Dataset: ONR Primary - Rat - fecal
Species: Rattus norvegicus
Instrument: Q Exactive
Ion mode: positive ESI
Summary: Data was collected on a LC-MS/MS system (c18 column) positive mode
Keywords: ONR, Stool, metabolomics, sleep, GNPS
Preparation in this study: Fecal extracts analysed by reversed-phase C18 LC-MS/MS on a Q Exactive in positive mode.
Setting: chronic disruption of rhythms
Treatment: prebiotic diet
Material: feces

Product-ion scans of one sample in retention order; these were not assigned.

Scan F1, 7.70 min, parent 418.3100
msms:
  - [64.9778, 50]
  - [81.0701, 133]
  - [93.0702, 49]
  - [95.0855, 45]
  - [107.0854, 35]
  - [164.0833, 208]
  - [165.0913, 999]
  - [201.1593, 38]
  - [205.1227, 56]
  - [219.9658, 40]
  - [229.0150, 37]
  - [255.2106, 46]
  - [363.3060, 52]
  - [400.2953, 82]
  - [418.3060, 336]

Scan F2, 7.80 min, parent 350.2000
msms:
  - [50.0319, 20]
  - [50.9136, 21]
  - [209.0830, 27]
  - [218.1286, 29]
  - [239.0820, 140]
  - [251.0818, 999]
  - [252.0832, 56]
  - [350.1989, 118]

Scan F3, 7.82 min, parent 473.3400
msms:
  - [64.9778, 572]
  - [76.9290, 47]
  - [90.9770, 49]
  - [92.9298, 40]
  - [99.0267, 353]
  - [100.0052, 54]
  - [110.1288, 49]
  - [141.0732, 999]
  - [159.0840, 331]
  - [200.9529, 462]
  - [249.0604, 57]
  - [269.2270, 46]

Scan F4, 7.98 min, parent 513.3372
msms:
  - [68.9769, 55]
  - [124.9717, 70]
  - [197.0811, 330]
  - [255.7406, 63]
  - [513.3381, 999]

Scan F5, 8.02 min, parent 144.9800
msms:
  - [62.9295, 192]
  - [80.9400, 10]
  - [103.9556, 122]
  - [121.9662, 999]
  - [122.9702, 12]
  - [131.9617, 11]
  - [144.9823, 50]

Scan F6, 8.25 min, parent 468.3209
msms:
  - [53.1737, 24]
  - [59.5170, 26]
  - [101.2865, 33]
  - [164.5906, 29]
  - [172.0494, 108]
  - [264.5046, 35]
  - [319.2603, 195]
  - [468.3206, 999]

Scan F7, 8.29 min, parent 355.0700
msms:
  - [61.0109, 72]
  - [73.0472, 288]
  - [75.0266, 59]
  - [76.0095, 57]
  - [77.0059, 66]
  - [79.0212, 113]
  - [91.0574, 999]
  - [93.0367, 136]
  - [95.0161, 275]
  - [103.0762, 62]
  - [117.0737, 103]
  - [131.0883, 109]
  - [247.0856, 65]
  - [285.0102, 595]
  - [308.8998, 74]
  - [331.3025, 78]
  - [355.0706, 420]

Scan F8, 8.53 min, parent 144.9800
msms:
  - [62.9295, 202]
  - [100.1121, 12]
  - [103.9556, 110]
  - [121.9662, 999]
  - [122.9702, 12]
  - [144.9822, 57]

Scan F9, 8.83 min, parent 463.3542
msms:
  - [64.9779, 49]
  - [90.9767, 28]
  - [135.8526, 30]
  - [152.0075, 27]
  - [154.0424, 25]
  - [194.0196, 30]
  - [208.0206, 40]
  - [311.2346, 114]
  - [463.3547, 999]

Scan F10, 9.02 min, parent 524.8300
msms:
  - [73.0514, 53]
  - [140.0247, 64]
  - [184.8890, 999]
  - [252.8772, 676]
  - [304.8817, 74]
  - [320.8643, 304]
  - [472.8720, 64]

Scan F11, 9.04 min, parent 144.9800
msms:
  - [62.9295, 181]
  - [100.1121, 14]
  - [103.9556, 118]
  - [121.9663, 999]
  - [122.9705, 11]
  - [144.9822, 58]

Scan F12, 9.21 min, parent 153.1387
msms:
  - [58.0234, 21]
  - [80.0061, 21]
  - [88.0044, 150]
  - [89.0020, 456]
  - [90.0011, 29]
  - [91.0203, 24]
  - [97.0099, 39]
  - [98.0076, 274]
  - [99.0676, 25]
  - [100.0141, 152]
  - [101.0111, 103]
  - [112.0184, 27]
  - [115.9634, 35]
  - [117.9598, 92]
  - [135.9702, 25]
  - [140.9751, 32]
  - [153.1388, 999]
